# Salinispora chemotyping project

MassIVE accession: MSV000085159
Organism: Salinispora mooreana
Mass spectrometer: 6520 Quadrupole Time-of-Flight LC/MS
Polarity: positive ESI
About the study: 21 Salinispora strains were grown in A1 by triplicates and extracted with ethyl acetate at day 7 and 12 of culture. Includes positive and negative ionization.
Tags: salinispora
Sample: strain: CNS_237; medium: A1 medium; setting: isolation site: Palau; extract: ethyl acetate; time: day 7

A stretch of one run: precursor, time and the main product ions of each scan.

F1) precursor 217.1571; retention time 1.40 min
101.106:4 102.093:13 112.076:5 126.094:16 128.104:3 158.114:8 161.130:100 161.182:3 217.157:60

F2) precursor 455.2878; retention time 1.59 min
209.134:3 221.107:26 239.140:100 239.206:4 239.904:6 240.138:38 248.858:7 389.776:2

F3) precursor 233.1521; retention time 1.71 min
100.077:100 102.094:26 131.069:26 177.124:95 177.162:2 177.181:4 177.940:7 191.132:12 233.150:17

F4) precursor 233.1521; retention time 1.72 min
102.092:100 102.123:4 115.052:37 159.093:32 163.091:5

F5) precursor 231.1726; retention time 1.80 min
158.126:6 161.127:26 174.794:4 175.143:100 175.199:4 231.173:41

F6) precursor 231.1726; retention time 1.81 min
102.094:100 102.138:3 144.106:9 161.127:43 161.160:5 175.149:17

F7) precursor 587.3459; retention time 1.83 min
166.089:5 187.111:11 201.126:11 270.121:2 369.219:5 387.230:11 387.293:2 388.218:2 401.243:19 569.320:5 579.946:2 583.816:2 584.514:2 587.348:100

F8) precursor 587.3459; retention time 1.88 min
187.109:27 269.113:9 279.122:5 329.957:4 387.224:23 401.242:15 543.353:5 569.311:14 583.463:5 584.310:6 584.876:3 587.349:100

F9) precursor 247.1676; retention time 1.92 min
102.091:100 120.089:15 135.115:95 135.153:4 135.173:9

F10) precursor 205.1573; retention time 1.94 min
118.123:66 187.146:2 188.133:4 205.158:100

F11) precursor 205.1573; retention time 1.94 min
117.660:10 117.766:10 118.124:100 118.170:3 118.211:3

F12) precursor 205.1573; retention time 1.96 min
118.124:100 131.071:22 187.147:18 205.156:39

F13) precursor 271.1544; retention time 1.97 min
111.076:4 123.067:100 123.089:12 165.093:31 165.114:12 186.237:8

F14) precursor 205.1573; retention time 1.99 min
118.124:100 118.363:2 205.156:70

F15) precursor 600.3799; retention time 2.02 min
116.108:7 158.095:1 158.118:18 596.515:1 596.598:1 596.698:1 597.283:1 600.379:100

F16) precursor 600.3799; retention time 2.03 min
113.067:7 116.072:24 116.107:12 158.119:100 158.174:3 159.119:8

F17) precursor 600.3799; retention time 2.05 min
116.108:21 116.131:5 117.110:11 117.121:6 158.119:26 600.382:100

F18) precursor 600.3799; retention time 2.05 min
158.119:100 158.174:3 159.119:6 180.116:4 181.876:4 239.071:18 239.107:3 583.379:2 600.378:7

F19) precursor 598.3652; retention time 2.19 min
113.060:21 113.082:4 116.071:43 116.107:26 158.119:100 158.171:4 161.093:7 161.114:2 522.027:14 522.080:2

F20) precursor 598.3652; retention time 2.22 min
158.120:45 158.159:3 327.730:1 456.343:1 594.974:1 595.913:2 598.364:100

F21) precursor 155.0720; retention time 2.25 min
109.067:17 109.114:1 127.079:16 127.109:1 134.959:1 155.072:100

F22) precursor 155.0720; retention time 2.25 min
105.032:10 109.068:21 109.100:19 110.942:4 112.054:100 112.133:3 127.074:30 137.057:10 140.044:30 140.071:5 155.074:26

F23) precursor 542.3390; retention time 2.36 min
131.087:52 146.084:100 147.082:39 219.273:8 263.301:15 294.871:4 299.821:10 322.375:9 361.232:14 374.142:4 379.251:23 379.277:8 455.303:14 477.470:4

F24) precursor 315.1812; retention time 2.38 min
163.075:100 163.113:2 163.144:2 207.099:38 209.116:13 210.122:5 239.124:73 239.172:3 285.171:3 292.028:4

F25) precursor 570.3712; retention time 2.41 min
100.075:10 113.062:16 113.087:2 114.093:15 116.071:72 116.108:9 158.119:100 158.170:2 158.870:2 159.120:8

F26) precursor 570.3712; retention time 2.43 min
113.061:2 116.070:5 116.107:6 158.119:49 159.121:2 566.826:1 570.370:100

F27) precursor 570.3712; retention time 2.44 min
100.075:10 114.093:2 116.072:75 116.107:16 143.087:4 158.012:3 158.120:100 159.120:8

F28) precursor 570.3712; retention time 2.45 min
113.061:1 116.108:3 157.142:1 158.119:39 158.167:1 158.204:1 159.121:3 570.369:100

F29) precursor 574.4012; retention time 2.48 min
116.109:12 158.120:79 265.180:6 556.390:18 556.441:2 570.588:4 574.400:100

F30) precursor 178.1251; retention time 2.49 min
103.051:41 105.068:100 106.459:8

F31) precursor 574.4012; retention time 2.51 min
116.073:5 158.119:20 159.108:2 553.253:1 554.965:2 556.384:16 556.443:1 556.753:2 556.882:1 557.443:2 558.100:2 571.198:1 574.399:100

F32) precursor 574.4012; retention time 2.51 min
116.065:7 116.108:26 158.118:100 158.170:3 159.120:9 275.159:4 293.177:6 556.385:9 574.397:16

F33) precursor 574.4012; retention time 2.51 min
100.074:19 111.100:8 114.980:6 116.070:60 116.107:22 117.107:4 158.120:100 158.191:2 159.122:14 159.155:3 200.179:2

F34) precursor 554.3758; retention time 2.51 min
116.073:7 116.106:17 116.128:2 158.118:70 158.170:2 159.120:5 551.452:2 554.374:100

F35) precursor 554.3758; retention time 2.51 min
113.057:16 114.093:37 116.072:100 116.110:29 140.110:11 140.128:3 158.118:65 158.174:3 159.124:7 181.100:11 194.791:2 241.159:8

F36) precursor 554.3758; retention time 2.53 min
113.063:6 114.091:8 116.107:15 116.127:3 120.983:2 140.117:2 158.119:63 158.152:5 213.108:4 551.151:2 551.919:3 554.372:100

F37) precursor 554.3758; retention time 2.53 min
114.092:2 116.073:9 116.107:12 158.119:100 213.115:7

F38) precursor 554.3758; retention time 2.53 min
113.061:54 116.071:100 116.107:59 116.154:9 158.122:70 158.178:3

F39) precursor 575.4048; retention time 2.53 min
158.120:32 158.158:3 300.840:3 449.478:4 557.378:11 557.500:4 557.568:7 573.054:4 575.407:100

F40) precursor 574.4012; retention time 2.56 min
116.071:25 116.105:3 158.119:100 159.019:6 159.122:29 160.136:3 255.161:13 318.027:5 574.395:15

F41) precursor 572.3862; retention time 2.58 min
116.108:10 158.119:100 572.386:15

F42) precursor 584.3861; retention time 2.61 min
116.107:11 144.102:2 158.119:100 158.178:3 277.177:5 584.386:13

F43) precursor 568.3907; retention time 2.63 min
113.059:14 114.092:8 116.074:74 116.108:44 117.073:5 158.119:100 158.165:4 159.121:8 205.124:8 339.231:6

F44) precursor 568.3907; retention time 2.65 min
100.077:11 116.073:4 116.110:8 158.071:3 158.119:100 158.186:2 187.150:2 568.391:81

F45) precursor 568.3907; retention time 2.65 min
100.075:35 114.097:12 116.071:41 116.108:100 117.114:8 158.098:49 158.119:100 158.178:3 207.137:25 207.152:10 312.177:5 366.236:3

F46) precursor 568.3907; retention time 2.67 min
116.106:10 158.118:100 565.623:3 568.390:65

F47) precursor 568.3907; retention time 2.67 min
100.075:13 113.058:24 113.077:5 113.104:2 116.072:100 116.111:15 119.062:5 122.865:4 158.119:96 158.209:4 159.015:3 501.324:3

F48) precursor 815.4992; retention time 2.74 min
124.857:5 367.776:3 419.243:100 419.327:3 420.241:5 420.990:13 424.932:10 430.871:5 489.944:4 512.031:5 627.578:6 670.586:5 810.110:20 815.497:17

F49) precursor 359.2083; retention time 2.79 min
121.049:7 123.067:7 148.064:7 150.079:16 177.089:100 177.227:3 178.090:13

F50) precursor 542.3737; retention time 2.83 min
102.091:10 102.102:3 113.061:6 144.102:100 144.158:3 145.103:8 146.078:16 363.262:8 381.263:6 444.454:2 525.551:3 542.374:61

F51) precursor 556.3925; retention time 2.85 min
113.058:2 116.069:3 116.107:4 158.119:60 158.166:2 556.390:100

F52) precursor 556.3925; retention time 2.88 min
113.058:3 116.108:8 158.119:78 158.173:2 158.191:2 159.120:3 538.376:2 556.389:100

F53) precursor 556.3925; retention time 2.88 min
100.075:3 113.061:15 114.093:7 116.072:55 116.108:19 123.083:4 158.119:100 159.123:3

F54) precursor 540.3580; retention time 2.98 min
102.054:65 102.093:28 102.122:5 113.057:22 144.102:100 145.109:21 499.736:3

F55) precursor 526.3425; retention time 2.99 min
128.070:10 146.010:2 146.082:100 146.133:2 147.084:3 177.162:6 187.093:4 192.180:7 293.170:3 345.250:8 363.257:13 526.343:30

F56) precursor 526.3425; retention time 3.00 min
100.075:23 107.085:12 123.079:12 128.070:48 129.056:11 145.100:17 146.066:17 146.083:100 147.081:13 147.114:6 167.106:7 177.134:8 187.145:12 210.117:6

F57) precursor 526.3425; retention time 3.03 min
100.074:15 110.061:14 123.082:25 123.125:3 128.072:100 146.027:6 146.082:100 146.163:3 151.076:17 167.143:10 189.169:8 203.141:13 203.183:13 345.242:7

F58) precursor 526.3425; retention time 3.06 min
137.135:16 137.164:2 146.082:100 146.149:4 235.133:3 259.199:4 363.253:20 522.978:3 523.315:2 526.338:28

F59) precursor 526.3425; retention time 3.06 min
111.047:5 128.070:12 135.117:4 146.082:100 177.170:5 299.242:2 346.177:10 363.257:7 364.256:11 444.310:4 526.339:7

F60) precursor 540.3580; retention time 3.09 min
100.077:7 146.083:100 146.124:3 146.183:3 147.085:12 241.136:10 307.194:6 358.897:3 359.261:22 362.954:3 377.273:35 540.352:36

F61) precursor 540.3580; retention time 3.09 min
100.077:4 123.115:5 146.002:2 146.083:100 146.131:3 147.084:5 207.175:15 259.162:2 323.238:3 341.245:3 359.258:12 540.352:6

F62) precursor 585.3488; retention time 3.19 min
121.102:10 139.039:13 143.080:7 155.069:8 167.072:21 171.119:11 193.088:20 205.084:7 219.099:8 234.125:23 235.138:24 236.132:6 275.164:13 293.176:100

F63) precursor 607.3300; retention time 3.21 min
314.079:4 315.160:100 315.341:3 365.803:2 607.325:58

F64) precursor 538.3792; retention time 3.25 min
116.108:13 158.119:95 158.152:5 158.182:3 159.126:8 159.147:3 538.380:100

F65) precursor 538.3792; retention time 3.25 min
101.084:10 111.075:22 114.092:26 114.133:2 116.073:37 116.106:18 121.101:6 123.082:8 158.119:100

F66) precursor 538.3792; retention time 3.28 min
113.062:12 114.093:11 114.117:3 116.071:31 116.108:51 116.144:4 158.119:100 158.181:2

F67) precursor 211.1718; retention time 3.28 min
111.077:33 111.105:4 119.090:15 121.106:39 121.124:8 123.078:53 125.097:30 133.178:8 135.119:12 137.094:12 153.127:100 160.211:5 192.076:7 193.159:53

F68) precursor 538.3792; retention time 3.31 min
116.074:6 116.107:9 158.095:9 158.119:92 158.853:4 534.797:3 538.377:100

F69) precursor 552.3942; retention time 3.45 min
116.073:100 116.108:14 116.152:3 158.119:42 229.911:3 264.759:4 451.014:4 510.096:4

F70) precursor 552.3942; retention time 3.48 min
158.119:37 158.157:4 158.849:6 183.852:3 302.187:2 418.422:2 548.964:2 549.029:2 552.394:100

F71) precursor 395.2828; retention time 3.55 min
107.080:22 111.082:28 123.079:51 123.114:30 135.098:32 135.118:89 149.095:100 151.112:27 161.130:23 165.127:22 177.130:29 195.143:23 205.123:34 283.210:24

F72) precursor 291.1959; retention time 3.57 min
136.821:4 166.998:3 291.198:100

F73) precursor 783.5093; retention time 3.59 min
402.108:3 403.248:100 403.319:3 403.651:3 404.248:10 783.505:19

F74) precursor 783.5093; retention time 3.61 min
400.704:3 403.210:6 403.250:100 403.336:3 404.196:2 404.252:23 783.514:31

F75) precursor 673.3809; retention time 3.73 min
127.109:3 177.089:100 177.144:3 177.204:4 206.001:6 207.103:67 208.100:13 209.041:2 283.151:26 283.193:3

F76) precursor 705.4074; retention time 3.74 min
177.092:45 207.099:88 208.114:17 282.713:33 283.154:100 314.161:56 359.207:79 359.330:18 360.196:35 431.340:8 673.924:12 674.386:19 674.672:18 676.384:10

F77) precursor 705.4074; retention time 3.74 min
177.090:33 178.095:100 207.100:96 207.132:12 208.108:44 268.219:5 283.148:40 283.340:31 283.779:12 311.126:32 340.334:6 469.308:18 546.049:5 623.045:6

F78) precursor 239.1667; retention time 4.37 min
105.067:7 107.049:7 109.035:12 109.069:8 109.083:2 123.046:11 123.073:1 140.051:23 141.130:10 239.165:100

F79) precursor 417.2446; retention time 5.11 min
117.073:13 119.087:11 137.098:10 147.080:40 147.107:7 165.092:100 167.121:10 219.127:22 261.880:6 263.065:36 275.251:7 335.287:12 368.369:34 368.437:8

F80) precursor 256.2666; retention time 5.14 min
100.076:12 100.108:1 116.105:18 116.126:4 128.143:9 200.196:12 256.266:100

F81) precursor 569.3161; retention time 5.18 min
279.160:100 279.301:3 279.332:4 279.697:3 280.163:10 292.164:16 292.188:3 565.639:7 566.313:6 569.318:76

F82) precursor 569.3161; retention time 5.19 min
105.074:18 121.102:16 125.025:79 139.039:15 154.080:17 159.082:26 191.068:15 198.137:21 220.112:53 221.122:70 233.113:22 234.114:24 279.161:100 280.164:16

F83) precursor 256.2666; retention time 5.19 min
102.091:75 106.897:29 116.107:100 116.118:59 146.832:26

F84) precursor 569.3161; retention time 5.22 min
137.133:11 233.093:3 233.122:6 278.078:3 278.731:4 279.163:98 279.733:4 279.964:3 279.994:3 280.150:6 291.157:8 496.085:5 566.094:4 569.314:100

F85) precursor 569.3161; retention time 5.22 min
205.085:9 221.122:7 261.149:14 279.162:100 279.941:8 280.162:19 468.977:3 545.188:4

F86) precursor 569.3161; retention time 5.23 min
105.068:33 125.026:45 137.062:22 137.132:42 178.063:27 193.085:20 202.097:18 205.087:33 217.100:26 219.107:15 220.105:22 221.119:18 233.119:41 279.157:100

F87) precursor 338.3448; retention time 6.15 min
109.099:3 112.082:4 114.096:3 125.101:3 128.108:10 142.122:7 149.133:7 153.125:7 170.151:6 210.187:4 253.180:3 303.301:5 321.319:24 338.347:100

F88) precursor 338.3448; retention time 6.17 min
100.077:8 111.119:7 114.093:20 125.091:9 137.130:5 143.129:5 212.204:6 233.227:6 240.236:6 282.278:7 303.302:7 321.318:31 322.322:8 338.347:100
